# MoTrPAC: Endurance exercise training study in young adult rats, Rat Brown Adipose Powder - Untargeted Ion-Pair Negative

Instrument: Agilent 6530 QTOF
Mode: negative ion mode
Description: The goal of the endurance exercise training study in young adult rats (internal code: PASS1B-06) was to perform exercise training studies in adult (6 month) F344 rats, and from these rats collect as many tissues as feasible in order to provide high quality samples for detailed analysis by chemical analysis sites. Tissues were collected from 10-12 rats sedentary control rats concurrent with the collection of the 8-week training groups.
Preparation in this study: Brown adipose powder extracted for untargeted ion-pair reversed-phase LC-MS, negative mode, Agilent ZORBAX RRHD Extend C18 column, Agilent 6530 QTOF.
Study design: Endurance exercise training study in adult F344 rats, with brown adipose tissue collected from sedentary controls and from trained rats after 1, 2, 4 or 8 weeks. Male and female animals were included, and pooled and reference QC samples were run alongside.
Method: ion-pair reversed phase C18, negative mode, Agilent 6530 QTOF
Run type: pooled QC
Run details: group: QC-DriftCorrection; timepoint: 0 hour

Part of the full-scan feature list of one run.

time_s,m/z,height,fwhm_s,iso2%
964,146.966,4.6e4,63,-
964,755.308,2.6e4,16,9
964,860.600,1.7e4,5,14
964,863.575,1.1e4,5,20
965,255.234,1.9e6,6,2
965,511.474,1.8e5,5,7
965,337.236,7.2e4,6,4
965,340.211,7.2e4,6,3
965,533.456,5.7e4,6,9
965,422.214,1.1e4,7,5
966,840.285,3.5e4,18,11
967,925.263,2.3e4,14,13
969,1010.240,1.7e4,14,-
969,1095.217,1.3e4,14,-
972,331.265,1.5e5,5,4
972,804.613,2.7e4,7,17
972,635.502,1.6e4,5,-
973,281.249,2.0e6,6,2
973,563.505,1.7e5,6,9
973,366.227,9.5e4,6,4
973,585.487,7.7e4,6,9
973,363.252,7.6e4,7,3
973,448.230,1.2e4,7,7
973,667.489,1.1e4,5,-
976,599.367,1.1e4,7,-
978,464.315,3.7e4,6,6
981,269.249,1.7e4,6,-
981,911.764,1.2e4,76,-
983,571.854,1.5e4,82,-
983,656.832,1.4e4,83,-
983,741.809,1.3e4,83,-
983,996.742,1.1e4,40,-
984,623.350,1.4e4,7,9
987,307.265,6.9e4,6,4
987,599.369,1.7e4,7,9
987,486.876,1.3e4,81,-
988,470.262,2.6e4,7,14
988,826.787,1.3e4,81,-
992,269.249,3.4e4,5,-
993,978.594,5.1e4,5,21
993,915.598,2.3e4,6,26
1000,295.264,1.1e4,6,-
1010,551.359,3.7e4,6,9
1011,614.354,5.6e4,7,9
1011,283.265,1.9e4,7,-
1011,636.336,1.2e4,7,10
1016,640.371,1.2e4,6,-
1023,283.265,1.6e6,7,2
1023,567.537,1.2e5,6,9
1023,368.242,7.9e4,7,4
1023,589.518,5.8e4,6,9
1023,985.831,1.4e4,8,23
1024,365.268,7.2e4,8,3
1024,951.897,2.6e4,8,38
1024,450.246,1.2e4,7,-
1030,309.280,1.9e5,6,3
1030,394.258,1.4e4,6,-
1030,391.284,1.4e4,6,-
1036,923.506,2.4e4,7,19
1045,297.280,1.1e4,6,-
